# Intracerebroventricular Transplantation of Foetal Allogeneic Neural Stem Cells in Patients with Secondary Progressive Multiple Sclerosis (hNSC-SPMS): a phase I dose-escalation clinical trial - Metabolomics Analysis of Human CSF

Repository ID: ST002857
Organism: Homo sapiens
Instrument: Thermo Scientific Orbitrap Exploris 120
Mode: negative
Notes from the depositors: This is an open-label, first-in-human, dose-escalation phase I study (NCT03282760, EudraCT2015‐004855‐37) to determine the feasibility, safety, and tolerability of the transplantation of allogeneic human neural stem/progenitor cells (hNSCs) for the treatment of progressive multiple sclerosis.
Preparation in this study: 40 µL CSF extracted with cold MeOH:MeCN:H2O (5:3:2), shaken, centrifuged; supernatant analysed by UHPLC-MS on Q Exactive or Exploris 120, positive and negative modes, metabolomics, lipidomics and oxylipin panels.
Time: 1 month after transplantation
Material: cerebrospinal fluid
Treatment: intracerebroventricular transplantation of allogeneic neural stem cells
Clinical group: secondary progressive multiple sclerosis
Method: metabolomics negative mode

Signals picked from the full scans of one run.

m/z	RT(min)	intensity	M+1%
685.115	2.73	2.5e5	43
631.515	2.73	2.0e5	-
226.029	2.73	1.7e5	-
323.189	2.73	1.5e5	-
779.571	2.73	1.1e5	-
818.178	2.73	1.1e5	-
919.058	2.73	9.3e4	-
110.976	2.73	8.6e4	-
168.989	2.73	8.6e4	-
901.181	2.73	6.6e4	-
134.895	2.73	8.0e5	-
309.205	2.73	6.0e5	18
635.474	2.73	4.9e5	38
439.283	2.73	2.3e5	-
657.102	2.73	1.2e5	-
477.392	2.73	1.2e5	-
669.175	2.73	7.5e4	-
645.130	2.74	3.6e5	54
785.054	2.74	2.7e5	-
275.054	2.74	2.5e5	-
787.051	2.74	2.0e5	59
151.006	2.74	1.3e5	-
522.101	2.74	1.1e5	-
811.142	2.74	6.8e4	-
519.104	2.74	1.2e6	-
167.038	2.74	1.1e6	-
373.063	2.74	6.2e5	17
242.060	2.74	3.5e5	26
412.343	2.74	2.4e5	-
609.154	2.74	2.2e5	-
241.039	2.74	2.2e5	-
739.102	2.74	1.3e5	61
817.157	2.74	1.3e5	47
917.060	2.74	1.2e5	-
92.025	2.74	1.2e5	-
248.582	2.74	1.1e5	-
158.871	2.74	1.1e5	-
931.131	2.74	8.2e4	-
551.362	2.74	7.9e4	-
299.050	2.74	7.8e4	-
838.185	2.74	6.7e4	-
894.206	2.75	1.3e6	75
877.215	2.75	6.7e5	-
879.214	2.75	3.8e5	47
881.083	2.75	3.2e5	69
599.060	2.75	2.9e5	45
891.231	2.75	2.8e5	73
725.087	2.75	2.3e5	-
387.097	2.75	2.1e5	-
727.085	2.75	1.9e5	-
799.124	2.75	1.4e5	-
648.128	2.75	1.4e5	-
798.127	2.75	1.2e5	-
649.125	2.75	1.1e5	-
93.001	2.75	9.4e4	-
194.906	2.75	9.3e4	-
92.022	2.75	2.4e5	-
150.009	2.75	1.7e5	-
173.025	2.75	1.1e5	-
261.985	2.75	1.1e5	-
300.031	2.75	7.9e4	-
156.912	2.75	7.1e4	-
372.065	2.76	8.6e5	14
298.046	2.76	6.6e5	-
225.062	2.76	5.6e5	-
660.077	2.76	2.7e5	54
315.058	2.76	2.6e5	-
74.991	2.76	1.9e5	-
247.044	2.76	1.4e5	-
390.295	2.76	1.4e5	-
419.152	2.76	1.3e5	-
242.063	2.76	1.2e5	-
720.150	2.76	8.9e4	-
168.037	2.76	7.8e4	-
300.044	2.76	7.8e4	-
579.070	2.76	7.0e4	-
567.088	2.76	1.3e6	43
561.053	2.76	7.9e5	29
134.895	2.76	7.3e5	-
242.056	2.76	6.9e5	-
878.216	2.76	4.5e5	-
317.072	2.76	1.8e5	-
564.089	2.76	1.8e5	-
321.063	2.76	1.4e5	-
443.259	2.76	9.8e4	-
918.060	2.76	7.8e4	-
71.014	2.76	6.8e4	-
595.102	2.77	5.5e5	52
677.550	2.77	1.5e5	-
523.062	2.77	1.2e6	-
302.985	2.77	6.1e5	-
529.067	2.77	3.4e5	-
435.045	2.77	3.2e5	-
655.050	2.77	2.1e5	-
898.205	2.77	1.5e5	-
657.048	2.77	1.5e5	-
118.016	2.77	1.4e5	-
112.999	2.77	9.3e4	-
396.348	2.78	2.0e5	-
445.084	2.78	1.2e6	-
80.917	2.78	5.9e5	-
136.862	2.78	2.1e5	-
575.109	2.79	1.4e6	40
683.173	2.79	7.7e5	63
550.127	2.79	7.5e5	-
449.044	2.79	7.1e5	-
511.115	2.79	6.3e5	-
582.118	2.79	3.5e5	-
906.229	2.79	3.4e5	-
565.164	2.79	3.4e5	-
317.037	2.79	2.8e5	-
549.131	2.79	2.8e5	-
551.148	2.79	8.1e5	-
449.098	2.79	3.5e5	-
136.892	2.79	3.1e5	-
603.140	2.79	3.0e5	-
561.012	2.79	2.4e5	-
506.119	2.80	9.1e5	-
335.221	2.80	6.0e5	-
727.610	2.80	3.8e5	-
536.381	2.80	3.4e5	-
119.947	2.80	3.3e5	-
662.493	2.80	2.9e5	-
715.341	2.80	1.0e6	68
446.084	2.81	4.1e5	-
101.024	2.81	1.4e5	-
587.339	2.81	8.4e5	-
896.205	2.81	7.5e5	47
444.245	2.81	4.3e5	-
88.004	2.81	3.9e5	-
677.550	2.81	3.8e5	41
872.184	2.81	3.7e5	-
453.271	2.81	3.2e5	-
312.099	2.81	3.0e5	-
599.060	2.81	2.5e5	-
878.216	2.81	2.5e5	-
589.336	2.81	2.2e5	-
227.202	2.81	1.6e5	-
93.021	2.82	2.0e5	-
372.276	2.82	1.4e6	21
255.233	2.82	1.0e6	19
731.066	2.82	8.4e5	58
78.919	2.82	6.8e5	-
659.547	2.82	5.2e5	-
701.594	2.82	4.2e5	43
429.195	2.82	4.2e5	-
701.522	2.82	3.0e5	-
535.412	2.82	1.9e5	-
953.123	2.82	1.7e5	78
551.362	2.82	1.7e5	-
115.040	2.82	1.0e5	-
803.106	2.82	5.1e5	-
593.373	2.82	4.0e5	40
449.258	2.82	3.2e5	-
87.009	2.82	2.5e5	-
923.400	2.82	2.5e5	80
833.349	2.82	2.4e5	49
822.117	2.82	2.0e5	-
163.040	2.82	1.8e5	-
534.354	2.82	1.8e5	-
569.329	2.82	1.3e5	-
121.030	2.82	1.2e5	-
813.073	2.82	7.2e4	-
65.015	2.83	6.9e5	-
785.054	2.83	5.6e5	70
636.128	2.83	2.1e5	-
749.077	2.83	1.9e5	68
112.955	2.83	1.8e5	-
806.103	2.83	1.6e5	-
824.114	2.83	1.4e5	-
66.010	2.83	1.4e5	-
167.837	2.83	1.3e5	-
172.958	2.83	1.3e5	-
641.015	2.83	1.1e5	-
552.148	2.83	9.7e4	-
639.128	2.83	9.6e5	52
609.510	2.83	3.2e5	-
279.233	2.84	8.1e5	-
857.093	2.84	5.0e5	60
221.121	2.84	3.9e5	-
248.080	2.84	3.8e5	-
366.268	2.84	3.4e5	-
423.074	2.84	2.6e5	-
216.854	2.84	1.7e5	-
596.103	2.84	1.7e5	-
597.100	2.84	1.1e5	-
134.895	2.84	9.2e5	-
537.077	2.84	2.6e5	-
125.900	2.84	2.5e5	-
797.126	2.84	2.3e5	-
166.994	2.84	2.2e5	-
361.236	2.84	1.7e5	-
161.046	2.84	1.6e5	-
155.002	2.85	6.2e5	-
321.063	2.85	5.2e5	-
715.610	2.85	2.9e5	-
315.058	2.86	1.2e6	-
225.062	2.86	1.1e6	-
275.054	2.86	8.3e5	-
323.220	2.86	5.6e5	-
116.972	2.86	4.7e5	-
433.066	2.86	4.4e5	-
227.022	2.86	4.1e5	-
359.047	2.86	3.5e5	-
127.001	2.86	2.8e5	-
337.205	2.86	2.8e5	-
236.096	2.86	2.7e5	-
143.991	2.86	2.5e5	-
135.971	2.86	2.2e5	-
150.009	2.86	1.7e5	-
74.991	2.86	1.1e6	-
317.072	2.86	1.1e6	-
241.039	2.86	1.0e6	-
299.099	2.86	7.4e5	-
136.863	2.86	6.5e5	-
173.025	2.86	5.4e5	-
93.001	2.86	4.8e5	-
119.947	2.86	4.4e5	-
804.106	2.86	4.4e5	-
225.008	2.86	4.3e5	-
74.990	2.86	3.8e5	-
584.079	2.86	3.2e5	-
99.926	2.86	2.7e5	-
568.090	2.86	2.4e5	-
180.034	2.86	2.2e5	-
741.100	2.86	1.9e5	-
571.513	2.87	9.5e5	40
126.965	2.87	8.3e5	-
277.051	2.87	5.5e5	-
265.148	2.87	5.3e5	-
120.032	2.87	4.8e5	-
312.172	2.87	4.3e5	-
136.892	2.87	2.5e5	-
161.914	2.87	1.8e5	-
179.035	2.87	1.5e5	-
703.341	2.87	8.3e5	51
449.043	2.87	5.0e5	-
301.023	2.87	4.0e5	-
161.046	2.87	2.3e5	-
504.121	2.87	1.4e6	35
671.154	2.87	1.2e6	62
611.133	2.87	9.9e5	42
300.026	2.87	9.2e5	-
929.132	2.87	8.5e5	65
719.149	2.87	6.3e5	-
123.902	2.87	6.1e5	-
551.148	2.87	5.2e5	-
723.108	2.87	4.9e5	-
68.996	2.87	4.4e5	-
136.863	2.87	4.3e5	-
92.928	2.87	2.7e5	-
587.339	2.88	6.9e5	38
239.077	2.88	1.0e6	-
391.315	2.88	5.0e5	-
89.024	2.88	4.9e5	-
326.188	2.88	3.3e5	-
732.067	2.88	2.6e5	-
125.900	2.88	2.5e5	-
465.307	2.88	2.4e5	-
893.156	2.89	1.3e6	79
533.352	2.89	7.3e5	41
449.258	2.89	6.8e5	-
721.147	2.89	5.8e5	-
519.391	2.89	3.2e5	-
805.104	2.89	3.1e5	-
733.064	2.89	2.6e5	-
845.618	2.89	3.4e5	72
617.482	2.89	3.0e5	-
611.384	2.89	2.9e5	-
149.061	2.89	2.2e5	-
954.123	2.89	2.1e5	-
551.363	2.89	1.4e5	-
373.117	2.89	7.2e4	-
613.541	2.90	4.3e5	-
627.521	2.90	7.7e5	35
803.662	2.90	3.6e5	77
128.035	2.90	1.2e5	-
473.385	2.91	1.0e6	30
701.521	2.91	7.7e5	48
283.264	2.91	6.6e5	31
701.503	2.91	3.4e5	-
641.573	2.91	2.2e5	-
585.510	2.91	5.6e5	29
609.510	2.91	5.4e5	50
701.594	2.91	5.1e5	63
593.373	2.91	4.8e5	32
613.076	2.91	4.8e5	50
431.033	2.91	3.5e5	-
537.078	2.91	3.3e5	-
583.494	2.91	3.2e5	49
953.122	2.91	2.3e5	-
747.136	2.91	1.8e5	-
163.040	2.91	1.8e5	-
450.261	2.91	1.5e5	-
479.338	2.91	1.5e5	-
660.567	2.91	1.5e5	-
281.249	2.91	1.4e5	-
146.035	2.91	1.3e5	-
240.081	2.91	1.2e5	-
167.020	2.91	1.2e5	-
612.386	2.91	1.1e5	-
469.283	2.91	1.0e5	-
171.139	2.91	9.0e4	-
103.040	2.91	1.8e5	-
129.056	2.91	1.7e5	-
254.221	2.91	1.1e5	-
198.932	2.91	9.9e4	-
371.066	2.92	9.7e5	28
323.220	2.92	4.1e5	-
417.322	2.92	3.1e5	-
299.081	2.92	1.9e5	-
299.176	2.92	1.5e5	-
679.547	2.92	1.4e5	-
869.186	2.92	1.2e5	-
590.338	2.92	1.2e5	-
582.141	2.92	8.2e4	-
173.046	2.92	8.1e4	-
190.885	2.92	7.9e4	-
143.071	2.92	7.7e4	-
748.147	2.92	7.8e5	61
587.339	2.92	5.6e5	-
136.863	2.92	3.4e5	-
677.550	2.92	3.0e5	-
575.105	2.92	2.3e5	-
739.103	2.92	1.3e5	-
649.107	2.92	1.2e5	-
467.214	2.92	1.2e5	-
74.991	2.92	1.1e5	-
101.024	2.92	1.1e5	-
653.459	2.92	1.0e5	-
882.085	2.92	1.0e5	-
443.260	2.92	9.9e4	-
597.510	2.92	9.3e4	-
569.329	2.92	9.1e4	-
126.936	2.92	8.1e4	-
179.035	2.92	7.1e4	-
536.381	2.93	2.7e5	-
172.958	2.93	2.3e5	-
419.152	2.93	1.8e5	-
815.138	2.93	1.3e5	60
933.128	2.93	9.6e4	-
375.025	2.93	8.6e4	-
515.282	2.93	7.7e4	-
134.895	2.93	9.5e5	-
811.142	2.93	5.1e5	69
917.060	2.93	1.2e5	-
525.201	2.93	1.1e5	-
312.099	2.93	1.1e5	-
868.187	2.93	9.2e4	-
773.204	2.93	8.6e4	-
215.033	2.93	7.5e4	-
248.080	2.94	4.3e5	29
750.165	2.94	2.4e5	-
838.161	2.94	1.8e5	72
801.108	2.94	1.8e5	-
596.103	2.94	1.4e5	-
733.174	2.94	1.1e5	-
614.358	2.94	1.1e5	-
425.071	2.94	1.1e5	-
157.123	2.94	1.1e5	-
168.989	2.94	9.9e4	-
115.040	2.94	9.3e4	-
685.115	2.94	9.3e5	69
118.927	2.94	7.2e5	-
417.341	2.94	4.0e5	-
470.261	2.94	1.9e5	-
372.120	2.94	1.1e5	-
477.075	2.94	1.0e5	-
726.142	2.94	9.2e4	-
886.110	2.94	8.7e4	89
653.088	2.94	8.1e4	-
349.055	2.94	8.0e4	-
418.326	2.94	7.6e4	-
723.108	2.94	6.8e4	-
857.093	2.95	4.9e5	75
821.116	2.95	4.2e5	60
687.168	2.95	3.4e5	-
884.112	2.95	1.9e5	-
655.123	2.95	1.3e5	-
143.991	2.95	9.7e4	-
147.019	2.95	8.4e4	-
523.062	2.95	7.8e4	-
725.106	2.95	6.9e4	-
134.047	2.95	6.9e4	-
631.078	2.95	1.0e5	-
475.132	2.96	1.3e6	29
511.108	2.96	5.9e5	39
535.153	2.96	5.6e5	26
136.863	2.96	3.5e5	-
538.128	2.96	1.3e5	-
729.178	2.96	1.1e6	63
134.865	2.96	8.0e5	-
391.306	2.96	7.5e5	-
688.169	2.96	1.4e5	-
727.179	2.96	1.2e5	-
751.164	2.96	9.4e4	-
655.069	2.96	7.4e4	-
653.144	2.96	2.2e5	62
802.109	2.96	1.8e5	-
161.914	2.96	1.3e5	-
